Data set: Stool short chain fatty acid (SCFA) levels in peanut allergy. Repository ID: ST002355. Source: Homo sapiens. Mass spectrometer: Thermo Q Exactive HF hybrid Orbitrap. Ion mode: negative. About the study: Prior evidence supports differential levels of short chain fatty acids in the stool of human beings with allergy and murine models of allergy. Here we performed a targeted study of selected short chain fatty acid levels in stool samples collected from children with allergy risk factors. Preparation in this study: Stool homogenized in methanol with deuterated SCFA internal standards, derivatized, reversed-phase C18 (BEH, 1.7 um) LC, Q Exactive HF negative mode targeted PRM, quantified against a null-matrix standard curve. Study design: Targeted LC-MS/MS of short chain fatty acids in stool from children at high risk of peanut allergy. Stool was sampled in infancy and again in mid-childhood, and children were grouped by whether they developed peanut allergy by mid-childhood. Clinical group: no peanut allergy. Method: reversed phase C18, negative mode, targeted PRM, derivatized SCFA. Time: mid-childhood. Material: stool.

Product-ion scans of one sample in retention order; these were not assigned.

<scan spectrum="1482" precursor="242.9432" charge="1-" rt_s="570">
<mzs>174.9552 146.9600 118.9652 65.9152 63.0635 184.1019</mzs>
<intensities>100.0 69.5 6.7 2.1 2.0 1.9</intensities>
</scan>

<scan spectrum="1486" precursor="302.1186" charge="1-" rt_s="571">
<mzs>61.9871 238.1129 121.4453 129.5621 94.5923 121.4365 284.5523 108.6367 57.5676 222.2195 75.1784 140.6855</mzs>
<intensities>100.0 2.6 2.3 1.6 1.5 1.5 1.4 1.3 1.3 1.3 1.1 1.1</intensities>
</scan>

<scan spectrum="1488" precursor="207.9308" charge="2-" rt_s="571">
<mzs>103.9191 87.9241 179.9356 166.0607 105.9344 123.9454 137.0346 104.9273 145.9302 106.2545 50.1822 75.1715 53.6693 71.2699</mzs>
<intensities>100.0 87.0 23.0 11.5 11.0 10.5 9.2 7.9 7.6 6.6 5.9 5.5 5.5 5.4</intensities>
</scan>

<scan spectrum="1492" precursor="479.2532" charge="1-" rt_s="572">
<mzs>239.1228 137.0344 152.0454 239.0965 196.1171 219.1159</mzs>
<intensities>100.0 15.6 8.5 6.5 6.2 3.4</intensities>
</scan>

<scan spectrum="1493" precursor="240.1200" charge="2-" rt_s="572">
<mzs>138.0384 137.0346 153.0495 197.1199 152.0448 222.1152 196.1164 151.0503 123.0271 71.0680 108.0400 122.0235 151.0217 179.0278 165.0611 193.1259 150.0188 72.0714</mzs>
<intensities>100.0 97.3 64.0 61.9 53.2 11.2 8.8 6.9 6.6 6.5 5.5 5.4 5.3 5.0 5.0 4.1 3.8 3.3</intensities>
</scan>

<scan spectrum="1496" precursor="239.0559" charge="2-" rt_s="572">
<mzs>137.0345 152.0455 196.1165 151.0504 122.0236 221.1119 71.0682 106.0285 107.0365 178.0246 164.0584 150.0187 192.1209 166.0723 159.0882 122.0474</mzs>
<intensities>100.0 60.0 36.3 7.9 5.8 5.6 4.9 4.3 4.2 3.6 3.4 3.2 2.0 1.7 1.6 1.6</intensities>
</scan>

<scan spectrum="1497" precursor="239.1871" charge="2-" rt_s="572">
<mzs>137.0345 152.0455 196.1165 151.0501 122.0234 221.1120 71.0681 107.0364 178.0247 164.0581 106.0285 150.0186 192.1217 159.0889 146.0473</mzs>
<intensities>100.0 63.6 36.0 8.2 6.4 5.7 5.0 4.3 4.0 3.6 3.6 3.2 3.1 1.7 1.6</intensities>
</scan>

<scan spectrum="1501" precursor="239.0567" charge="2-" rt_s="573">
<mzs>137.0345 152.0454 196.1163 151.0506 122.0236 221.1122 106.0288 71.0681 107.0366 164.0577 150.0184 178.0247 192.1210 146.0470 122.0475 92.0256 159.0885</mzs>
<intensities>100.0 59.7 32.2 7.6 7.3 5.3 4.4 4.3 4.0 3.7 3.4 3.3 2.6 2.3 2.2 1.6 1.4</intensities>
</scan>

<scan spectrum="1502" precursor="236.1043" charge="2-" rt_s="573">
<mzs>236.1038 137.0345 152.0455 193.0977 122.0234 151.0502 107.0363 218.0931 178.0250 68.0494 164.0579 165.0652 150.0184 157.0764 106.0288 121.0396 189.1026 150.5709 220.2282 140.7082 126.5435 67.7084 97.0376 63.3218 210.9824 87.7419 133.8789</mzs>
<intensities>100.0 39.2 23.7 13.1 2.9 2.5 2.2 1.9 1.6 1.3 1.3 1.2 1.1 0.9 0.9 0.8 0.8 0.7 0.7 0.7 0.7 0.6 0.6 0.6 0.6 0.6 0.5</intensities>
</scan>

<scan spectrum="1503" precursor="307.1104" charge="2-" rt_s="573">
<mzs>239.1226 137.0346 152.0453 196.1161 135.4704 203.0512 55.1799 117.6614 102.9083 105.5529 58.8501</mzs>
<intensities>100.0 13.2 9.7 5.9 1.7 1.6 1.4 1.4 1.4 1.3 1.3</intensities>
</scan>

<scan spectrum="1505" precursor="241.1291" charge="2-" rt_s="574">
<mzs>241.1279 139.0395 138.0385 198.1217 137.0345 154.0507 152.0445 153.0483 196.1174 197.1535 197.1197 180.0281 223.1146 106.0281 71.0680 117.6727 172.1983 122.0237 53.5409 159.1655</mzs>
<intensities>100.0 12.0 8.9 8.3 8.2 7.8 4.2 3.9 2.4 1.4 1.4 1.0 0.8 0.6 0.6 0.6 0.6 0.5 0.5 0.5</intensities>
</scan>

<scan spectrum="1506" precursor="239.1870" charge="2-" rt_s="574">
<mzs>137.0346 152.0456 196.1165 151.0506 221.1114 122.0236 107.0362 178.0241 71.0682 106.0284 164.0581 150.0190 192.1211 122.0473 181.1047 146.0475 64.3252</mzs>
<intensities>100.0 67.1 39.2 10.0 6.4 6.1 5.2 5.1 4.7 4.0 3.2 3.2 2.7 2.7 2.6 2.4 1.6</intensities>
</scan>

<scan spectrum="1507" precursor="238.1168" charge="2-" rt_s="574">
<mzs>238.1163 137.0346 152.0455 195.1106 122.0235 151.0503 178.0243 196.1160 107.0363 220.1056 70.9132 75.8409 246.9320 114.8049 53.4472 104.1810 50.9142 170.4606 96.8463 82.3706 50.7291</mzs>
<intensities>100.0 39.7 23.1 11.2 3.1 2.8 2.4 2.4 2.3 1.6 1.1 1.1 1.1 1.0 1.0 1.0 1.0 1.0 1.0 0.9 0.9</intensities>
</scan>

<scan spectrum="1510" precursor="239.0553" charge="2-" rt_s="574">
<mzs>137.0346 152.0456 196.1164 151.0505 122.0236 107.0366 221.1113 71.0681 150.0189 192.1214 164.0582 106.0285 178.0256</mzs>
<intensities>100.0 64.9 40.2 9.2 5.6 5.5 4.8 4.4 3.8 3.7 3.6 3.5 3.4</intensities>
</scan>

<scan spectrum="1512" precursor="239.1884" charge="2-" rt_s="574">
<mzs>137.0346 152.0454 196.1162 122.0234 151.0500 221.1116 107.0363 150.0186 106.0285 178.0248 71.0680 164.0566 136.0268 122.0464 166.0893 131.8141 92.0253 93.2424 134.7696 97.7843 79.2501</mzs>
<intensities>100.0 57.9 26.5 7.2 6.7 5.6 5.4 5.3 4.0 3.8 3.3 2.8 2.0 1.9 1.8 1.8 1.7 1.7 1.6 1.6 1.5</intensities>
</scan>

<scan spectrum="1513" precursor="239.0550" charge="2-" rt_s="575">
<mzs>137.0345 152.0456 196.1165 151.0502 221.1123 122.0234 71.0682 107.0365 178.0248 106.0288 150.0186 122.0477 164.0583 192.1221 92.0253</mzs>
<intensities>100.0 59.3 34.5 8.5 6.1 5.3 5.3 4.0 3.8 3.1 3.1 3.1 2.8 2.6 1.5</intensities>
</scan>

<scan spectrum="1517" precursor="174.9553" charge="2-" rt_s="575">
<mzs>146.9601 118.9651 174.9553 116.9278 102.9704</mzs>
<intensities>100.0 20.7 10.4 2.1 1.1</intensities>
</scan>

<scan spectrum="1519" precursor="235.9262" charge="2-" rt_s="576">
<mzs>137.0345 152.0455 103.9191 193.0976 87.9241 146.9375 102.9478 151.0503 88.9319 145.9299 164.9303 101.9401 218.0935 122.0236 164.0585 107.0367 106.9427 178.0251 248.9585 106.0288 189.1019 68.0495 144.8307 150.0181 57.1031 69.5220 161.6938 76.9680</mzs>
<intensities>100.0 62.6 33.0 31.9 25.6 20.9 13.6 10.6 9.3 7.4 6.8 6.3 6.2 6.0 5.6 5.0 4.4 4.1 3.7 3.5 3.2 3.2 3.2 2.9 2.8 2.8 2.6 2.6</intensities>
</scan>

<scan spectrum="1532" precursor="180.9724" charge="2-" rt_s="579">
<mzs>112.9845 136.9826 92.9925 180.9726 83.0240 87.8823 110.2596 106.5712 75.5959 78.6006</mzs>
<intensities>100.0 95.9 33.1 22.0 2.6 2.4 2.3 2.2 2.1 2.0</intensities>
</scan>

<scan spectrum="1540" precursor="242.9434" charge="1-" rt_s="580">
<mzs>174.9553 146.9602 118.9652 104.2445 59.2203</mzs>
<intensities>100.0 69.6 4.5 2.3 2.0</intensities>
</scan>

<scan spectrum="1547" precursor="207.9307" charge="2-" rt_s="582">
<mzs>103.9191 87.9240 179.9344 104.9269 137.0341 123.9454 163.9857 118.9420 105.9345 81.8049 137.1676 64.3450 68.4070 111.2719 75.4007 51.9073 59.5209</mzs>
<intensities>100.0 89.1 26.1 14.1 14.0 11.6 9.8 9.6 8.9 8.3 6.8 6.6 6.5 6.5 6.4 6.0 5.8</intensities>
</scan>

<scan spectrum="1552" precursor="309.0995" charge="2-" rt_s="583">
<mzs>309.0995 137.0346 116.0495 122.0233 152.0458 156.0445 150.0188 178.0249 266.0946 107.0364 146.0600 106.0054 122.4346 143.9585 61.7503 282.4780 144.2744 60.2096 57.1072</mzs>
<intensities>100.0 39.8 29.7 12.8 10.1 6.5 5.5 4.3 3.6 2.9 2.8 2.3 2.2 2.1 2.1 2.1 2.1 2.0 1.7</intensities>
</scan>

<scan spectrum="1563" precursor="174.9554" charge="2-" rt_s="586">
<mzs>146.9601 118.9651 174.9553 116.9273 54.6527</mzs>
<intensities>100.0 20.5 11.2 2.8 1.4</intensities>
</scan>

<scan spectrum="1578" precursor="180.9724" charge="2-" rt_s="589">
<mzs>136.9825 112.9845 92.9925 180.9727 124.0157 193.2879 113.4425 64.6231 107.5876 65.9451</mzs>
<intensities>100.0 95.8 34.1 25.5 9.0 2.7 2.6 2.3 2.3 2.0</intensities>
</scan>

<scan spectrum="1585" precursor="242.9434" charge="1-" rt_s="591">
<mzs>174.9553 146.9602 118.9648 75.0763 181.2162</mzs>
<intensities>100.0 64.6 3.9 2.0 2.0</intensities>
</scan>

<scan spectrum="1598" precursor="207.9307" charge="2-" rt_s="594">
<mzs>103.9190 87.9242 179.9357 88.9321 137.0352 165.0659 105.9344 104.9267 123.9449 80.3192 118.9429 226.5580 146.2766 64.8745 194.7058 53.6942</mzs>
<intensities>100.0 96.6 24.2 11.3 11.3 10.4 9.5 9.4 9.2 8.0 7.4 7.4 6.9 6.8 6.6 6.0</intensities>
</scan>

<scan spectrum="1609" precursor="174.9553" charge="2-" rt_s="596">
<mzs>146.9601 118.9651 174.9553 116.9273</mzs>
<intensities>100.0 21.4 10.5 2.8</intensities>
</scan>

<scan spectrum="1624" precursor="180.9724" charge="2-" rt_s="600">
<mzs>136.9826 112.9845 92.9927 180.9728 57.1175 178.9959 65.3771 77.2074 168.2478 66.4960</mzs>
<intensities>100.0 97.9 35.1 24.5 3.4 2.7 2.5 2.3 2.3 2.1</intensities>
</scan>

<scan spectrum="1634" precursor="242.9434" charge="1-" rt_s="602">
<mzs>174.9553 146.9601 118.9650 99.0066 97.9716 65.9552</mzs>
<intensities>100.0 64.0 4.2 2.3 1.9 1.9</intensities>
</scan>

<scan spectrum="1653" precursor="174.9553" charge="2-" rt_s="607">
<mzs>146.9601 118.9651 174.9553 116.9274 102.9703</mzs>
<intensities>100.0 22.3 9.0 2.6 1.2</intensities>
</scan>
